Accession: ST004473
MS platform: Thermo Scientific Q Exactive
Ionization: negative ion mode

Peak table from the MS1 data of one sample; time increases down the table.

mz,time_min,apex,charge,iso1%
143.991,2.71,5.1e4,-,-
213.052,2.71,4.6e4,-,-
315.254,2.71,4.4e4,-,-
159.103,2.71,4.2e4,-,-
151.948,2.71,3.8e4,-,-
119.976,2.71,3.8e4,-,-
188.952,2.71,3.7e4,-,-
206.942,2.71,3.6e4,-,-
142.917,2.72,3.8e5,-,-
154.947,2.72,3.4e5,-,-
225.062,2.72,2.1e5,-,-
417.599,2.72,1.8e5,-,-
213.015,2.72,1.3e5,-,-
137.024,2.72,1.0e5,-,-
149.009,2.72,8.1e4,-,-
197.020,2.72,7.5e4,-,-
145.050,2.72,6.8e4,-,-
181.018,2.72,6.8e4,-,-
166.040,2.72,5.9e4,-,-
171.066,2.72,5.5e4,-,-
217.042,2.72,5.3e4,-,-
120.045,2.72,4.4e4,-,-
91.030,2.72,4.4e4,-,-
512.289,2.72,4.0e4,-,-
118.911,2.72,3.8e4,-,-
491.359,2.73,3.1e5,-,-
130.066,2.73,2.1e5,-,-
117.929,2.73,6.5e4,-,-
285.207,2.73,4.8e4,-,-
111.009,2.73,4.0e4,-,-
140.919,2.74,3.5e5,-,-
218.046,2.74,2.2e5,-,-
187.098,2.74,1.1e5,-,-
146.061,2.74,1.0e5,-,-
107.050,2.74,8.0e4,-,-
405.286,2.74,5.6e4,-,-
154.015,2.75,1.7e5,-,-
389.540,2.76,2.3e5,-,-
182.046,2.76,2.2e5,-,-
395.244,2.76,1.7e5,1,27
181.009,2.76,8.9e4,-,-
492.362,2.76,8.9e4,-,-
232.979,2.76,6.8e4,-,-
136.048,2.76,6.5e4,-,-
183.066,2.76,5.1e4,-,-
466.302,2.76,4.8e4,-,-
180.842,2.76,4.4e4,-,-
200.986,2.76,4.0e4,-,-
254.961,2.76,3.6e4,-,-
196.994,2.77,1.1e5,-,-
336.899,2.77,9.4e4,-,-
195.033,2.77,7.2e4,-,-
155.108,2.77,6.8e4,-,-
173.957,2.77,4.6e4,-,-
272.883,2.77,4.4e4,-,-
167.035,2.77,4.4e4,-,-
177.997,2.77,4.0e4,-,-
485.231,2.77,3.7e4,-,-
252.884,2.78,1.7e5,-,-
136.991,2.78,4.9e4,-,-
96.009,2.78,4.7e4,-,-
117.004,2.78,3.7e4,-,-
298.943,2.79,3.8e5,-,-
108.022,2.79,9.0e4,-,-
143.991,2.79,6.1e4,-,-
217.062,2.80,6.3e4,-,-
136.017,2.80,5.6e4,-,-
122.025,2.81,7.5e4,-,-
116.051,2.81,5.7e4,-,-
100.004,2.82,5.4e4,-,-
277.156,2.82,5.2e4,-,-
299.027,2.82,3.7e4,-,-
885.550,2.83,1.5e5,1,50
128.072,2.83,7.3e4,-,-
107.036,2.83,3.9e4,-,-
165.019,2.84,8.1e4,-,-
155.083,2.84,6.7e4,-,-
87.009,2.85,2.1e5,-,-
514.284,2.85,9.8e4,-,-
137.987,2.85,8.1e4,-,-
401.041,2.85,4.6e4,-,-
106.041,2.87,3.3e5,-,-
425.276,2.87,4.0e4,-,-
209.046,2.88,1.3e5,-,-
339.928,2.88,4.4e4,-,-
389.049,2.88,4.2e4,-,-
454.189,2.88,3.9e4,-,-
254.882,2.89,1.6e5,-,-
357.062,2.89,4.5e4,-,-
451.214,2.89,3.6e4,-,-
251.013,2.90,5.4e4,-,-
248.080,2.91,1.3e5,2,23
427.170,2.91,5.5e4,-,-
393.278,2.92,3.9e5,1,19
206.082,2.92,6.6e4,-,-
327.077,2.92,6.3e4,-,-
243.171,2.92,3.9e4,-,-
766.540,2.93,9.7e4,1,46
309.102,2.93,7.6e4,-,-
762.509,2.93,7.4e4,1,46
192.067,2.93,5.2e4,-,-
70.946,2.94,2.1e5,-,-
72.943,2.94,1.8e5,-,-
195.976,2.94,1.5e5,-,-
140.976,2.94,1.5e5,-,-
142.973,2.94,1.3e5,-,-
193.979,2.94,1.1e5,-,-
242.176,2.94,1.0e5,-,-
252.942,2.94,9.1e4,-,-
92.025,2.94,7.5e4,-,-
197.973,2.94,6.9e4,-,-
140.873,2.94,6.2e4,-,-
97.965,2.94,6.1e4,-,-
738.509,2.94,5.2e4,1,54
116.004,2.94,4.8e4,-,-
134.845,2.94,4.6e4,-,-
197.958,2.94,4.6e4,-,-
144.035,2.94,3.9e4,-,-
71.014,2.95,2.8e5,-,-
198.954,2.95,1.9e5,-,-
136.878,2.95,1.7e5,-,-
138.876,2.95,1.5e5,-,-
276.978,2.95,1.2e5,-,-
276.932,2.95,1.2e5,-,-
329.923,2.95,8.2e4,-,-
110.899,2.95,6.9e4,-,-
130.996,2.95,6.3e4,-,-
257.925,2.95,5.4e4,-,-
313.095,2.95,5.3e4,-,-
816.532,2.95,4.9e4,-,-
200.932,2.95,4.2e4,-,-
123.045,2.95,4.0e4,-,-
844.564,2.95,3.9e4,-,-
259.921,2.95,3.9e4,-,-
330.919,2.96,3.6e5,1,23
98.967,2.96,3.4e5,-,-
258.921,2.96,2.3e5,-,-
173.004,2.96,2.3e5,-,-
132.900,2.96,2.1e5,-,-
130.957,2.96,1.9e5,-,-
172.040,2.96,1.5e5,-,-
197.808,2.96,1.3e5,-,-
108.902,2.96,1.1e5,-,-
128.999,2.96,1.1e5,-,-
132.954,2.96,8.6e4,-,-
175.001,2.96,8.2e4,-,-
171.056,2.96,6.6e4,-,-
195.033,2.96,5.4e4,-,-
278.975,2.96,4.5e4,-,-
158.082,2.96,4.3e4,-,-
243.028,2.96,4.2e4,-,-
114.896,2.96,4.0e4,-,-
141.046,2.96,3.9e4,-,-
226.145,2.96,3.8e4,-,-
222.991,2.96,3.7e4,-,-
312.909,2.97,3.5e5,1,18
96.922,2.97,3.0e5,-,-
115.004,2.97,1.6e5,-,-
241.031,2.97,1.0e5,-,-
300.968,2.97,9.1e4,-,-
214.988,2.97,8.3e4,-,-
88.004,2.97,8.0e4,-,-
242.104,2.97,7.6e4,-,-
311.912,2.97,7.6e4,-,-
840.576,2.97,6.6e4,1,51
131.071,2.97,6.0e4,-,-
225.026,2.97,5.3e4,-,-
172.098,2.97,5.0e4,-,-
239.033,2.97,4.4e4,-,-
153.031,2.97,4.3e4,-,-
152.884,2.98,1.9e5,-,-
150.887,2.98,1.8e5,-,-
166.835,2.98,9.0e4,-,-
211.931,2.98,7.1e4,-,-
220.971,2.98,6.9e4,-,-
130.015,2.98,6.7e4,-,-
868.607,2.98,5.2e4,1,60
149.001,2.98,4.9e4,-,-
212.840,2.98,4.7e4,-,-
204.015,2.98,3.9e4,-,-
816.576,2.98,3.8e4,-,-
164.839,2.99,2.6e5,-,-
162.842,2.99,2.6e5,-,-
209.934,2.99,2.3e5,-,-
268.801,2.99,1.1e5,-,-
252.979,2.99,1.1e5,-,-
164.838,2.99,9.1e4,-,-
270.798,2.99,8.5e4,-,-
166.837,2.99,8.3e4,-,-
158.127,2.99,7.4e4,-,-
182.930,2.99,7.1e4,-,-
266.804,2.99,7.0e4,-,-
195.906,2.99,4.8e4,-,-
212.929,2.99,4.1e4,-,-
251.981,2.99,3.7e4,-,-
250.982,3.00,2.9e5,-,-
154.881,3.00,5.1e4,-,-
191.857,3.00,3.7e4,-,-
232.925,3.01,2.4e5,-,-
76.959,3.01,6.6e4,-,-
293.029,3.01,4.6e4,-,-
194.906,3.02,2.8e5,-,-
74.962,3.03,1.7e5,-,-
209.949,3.03,8.9e4,-,-
166.984,3.04,1.5e5,-,-
118.970,3.04,9.3e4,-,-
235.954,3.05,3.4e5,-,-
157.997,3.05,1.2e5,-,-
196.994,3.05,1.0e5,-,-
189.861,3.05,9.5e4,-,-
94.951,3.05,7.1e4,-,-
122.025,3.05,5.5e4,-,-
191.859,3.05,5.1e4,-,-
118.952,3.05,3.7e4,-,-
286.912,3.06,2.5e5,-,-
154.948,3.06,2.4e5,-,-
254.882,3.06,2.4e5,-,-
288.909,3.06,1.1e5,-,-
330.862,3.06,4.0e4,-,-
105.038,3.08,4.1e5,-,-
252.884,3.08,2.4e5,-,-
116.973,3.08,2.3e5,-,-
113.022,3.08,1.2e5,-,-
278.001,3.08,6.6e4,-,-
114.020,3.08,6.3e4,-,-
198.892,3.08,6.2e4,-,-
217.003,3.08,5.5e4,-,-
296.929,3.08,4.0e4,-,-
142.917,3.09,2.0e5,-,-
140.919,3.09,1.8e5,-,-
196.073,3.09,8.2e4,-,-
95.010,3.09,7.5e4,-,-
132.921,3.09,4.8e4,-,-
232.979,3.09,3.9e4,-,-
151.061,3.11,6.8e4,-,-
71.014,3.12,1.3e5,-,-
156.991,3.12,1.1e5,-,-
123.902,3.13,6.9e4,-,-
294.931,3.13,4.6e4,-,-
263.097,3.13,3.9e4,-,-
236.953,3.14,5.2e4,-,-
121.014,3.14,5.2e4,-,-
96.985,3.14,4.2e4,-,-
313.931,3.14,4.1e4,-,-
129.050,3.14,4.1e4,-,-
130.061,3.15,1.3e5,-,-
113.024,3.15,8.3e4,-,-
94.951,3.15,7.5e4,-,-
99.047,3.15,5.4e4,-,-
136.052,3.15,4.5e4,-,-
332.860,3.15,3.9e4,-,-
120.987,3.15,3.8e4,-,-
80.893,3.15,3.8e4,-,-
157.998,3.16,3.4e5,-,-
138.876,3.16,1.4e5,-,-
95.980,3.17,2.4e5,-,-
96.977,3.17,1.6e5,-,-
142.020,3.18,1.2e5,-,-
149.055,3.18,8.6e4,-,-
138.876,3.19,1.1e5,-,-
82.041,3.19,4.2e4,-,-
142.996,3.19,3.7e4,-,-
88.978,3.19,3.7e4,-,-
172.958,3.20,3.6e5,-,-
169.017,3.20,6.8e4,-,-
100.986,3.20,5.1e4,-,-
136.017,3.20,3.7e4,-,-
156.067,3.20,3.7e4,-,-
72.009,3.21,7.3e4,-,-
125.036,3.21,5.0e4,-,-
107.036,3.21,4.1e4,-,-
97.041,3.22,4.9e4,-,-
132.057,3.22,3.7e4,-,-
108.996,3.23,2.8e5,-,-
241.073,3.23,9.5e4,-,-
156.965,3.23,6.7e4,-,-
180.926,3.23,6.1e4,-,-
200.889,3.23,4.9e4,-,-
134.918,3.23,3.8e4,-,-
114.936,3.23,3.7e4,-,-
181.009,3.24,7.1e4,-,-
158.083,3.24,5.4e4,-,-
120.017,3.25,6.8e4,-,-
95.010,3.26,7.3e4,-,-
123.056,3.26,4.8e4,-,-
128.045,3.26,4.8e4,-,-
157.053,3.27,1.4e5,-,-
316.880,3.27,3.6e4,-,-
190.087,3.28,1.8e5,1,12
143.991,3.28,7.5e4,-,-
176.984,3.28,5.9e4,-,-
82.030,3.29,9.6e4,-,-
94.951,3.29,6.9e4,-,-
188.018,3.31,6.8e4,-,-
188.035,3.31,6.5e4,-,-
157.053,3.32,1.9e5,-,-
163.040,3.33,4.0e5,-,-
156.005,3.33,4.2e4,-,-
85.974,3.33,3.6e4,-,-
361.065,3.36,8.9e4,-,-
158.038,3.36,6.7e4,-,-
164.043,3.36,3.9e4,-,-
225.026,3.36,3.8e4,-,-
102.064,3.36,4.4e4,-,-
118.005,3.37,4.3e4,-,-
157.077,3.38,3.6e4,-,-
157.053,3.39,1.9e5,-,-
132.045,3.39,1.3e5,-,-
160.068,3.40,4.1e5,-,-
131.070,3.41,3.0e5,-,-
156.046,3.41,1.4e5,-,-
95.011,3.41,5.5e4,-,-
106.041,3.42,4.2e5,-,-
159.058,3.42,2.9e5,1,13
176.072,3.42,2.9e5,-,-
218.082,3.42,9.2e4,-,-
215.083,3.42,7.3e4,-,-
72.993,3.42,5.7e4,-,-
132.057,3.42,4.3e4,-,-
130.059,3.43,1.4e5,-,-
160.065,3.43,1.4e5,-,-
293.179,3.43,9.3e4,-,-
200.047,3.43,6.3e4,-,-
143.990,3.45,1.8e5,-,-
158.038,3.45,8.8e4,-,-
248.998,3.45,6.9e4,-,-
165.041,3.45,6.5e4,-,-
145.042,3.46,5.0e4,-,-
128.045,3.46,4.2e4,-,-
388.878,3.47,4.6e4,-,-
390.875,3.47,3.9e4,-,-
157.053,3.48,1.9e5,-,-
225.140,3.48,4.5e4,-,-
299.202,3.48,4.2e4,-,-
169.077,3.49,9.7e4,-,-
120.045,3.49,6.8e4,-,-
283.112,3.49,6.7e4,-,-
309.280,3.49,4.1e4,-,-
190.949,3.49,3.7e4,-,-
146.061,3.50,1.2e5,-,-
311.912,3.50,6.4e4,-,-
188.952,3.50,4.7e4,-,-
257.240,3.51,1.1e5,-,-
442.333,3.51,6.7e4,-,-
447.134,3.51,6.5e4,-,-
169.041,3.51,6.1e4,-,-
406.168,3.51,4.9e4,-,-
311.296,3.52,9.3e4,1,29
130.113,3.52,3.9e4,-,-
144.101,3.53,1.8e5,-,-
157.053,3.53,1.8e5,-,-
283.416,3.53,7.1e4,-,-
279.233,3.54,3.1e5,-,-
234.981,3.54,9.0e4,-,-
211.036,3.54,8.0e4,-,-
87.003,3.54,4.5e4,-,-
297.280,3.54,3.9e4,-,-
183.041,3.54,3.7e4,-,-
414.302,3.55,7.7e4,1,34
92.051,3.56,1.3e5,-,-
255.363,3.56,1.3e5,-,-
285.271,3.56,1.1e5,-,-
259.921,3.56,4.3e4,-,-
221.082,3.57,6.2e4,-,-
122.025,3.57,4.2e4,-,-
164.035,3.58,2.6e5,-,-
143.991,3.59,1.3e5,-,-
313.909,3.60,5.8e4,-,-
181.018,3.61,1.0e5,-,-
137.987,3.61,7.2e4,-,-
136.017,3.61,4.0e4,-,-
257.240,3.62,1.3e5,-,-
315.254,3.62,6.9e4,-,-
314.130,3.62,6.8e4,-,-
122.025,3.62,5.1e4,-,-
312.909,3.63,2.0e5,-,-
267.233,3.63,1.8e5,1,21
269.249,3.64,4.1e5,-,-
282.252,3.64,2.6e5,-,-
264.009,3.64,1.7e5,-,-
143.990,3.65,1.1e5,-,-
283.113,3.65,7.0e4,-,-
283.419,3.65,4.0e4,-,-
144.101,3.66,6.7e4,-,-
255.103,3.67,1.4e5,1,18
94.951,3.67,5.1e4,-,-
270.252,3.68,7.8e4,-,-
280.236,3.68,6.5e4,-,-
90.035,3.68,3.8e4,-,-
425.364,3.68,3.7e4,-,-
314.906,3.69,8.9e4,1,21
267.091,3.70,3.6e4,-,-
158.125,3.72,1.9e5,-,-
236.106,3.72,6.9e4,-,-
143.991,3.73,6.6e4,-,-
157.997,3.74,3.9e5,-,-
183.066,3.74,9.7e4,-,-
257.925,3.74,6.1e4,-,-
118.030,3.75,1.4e5,-,-
397.332,3.76,4.0e4,-,-
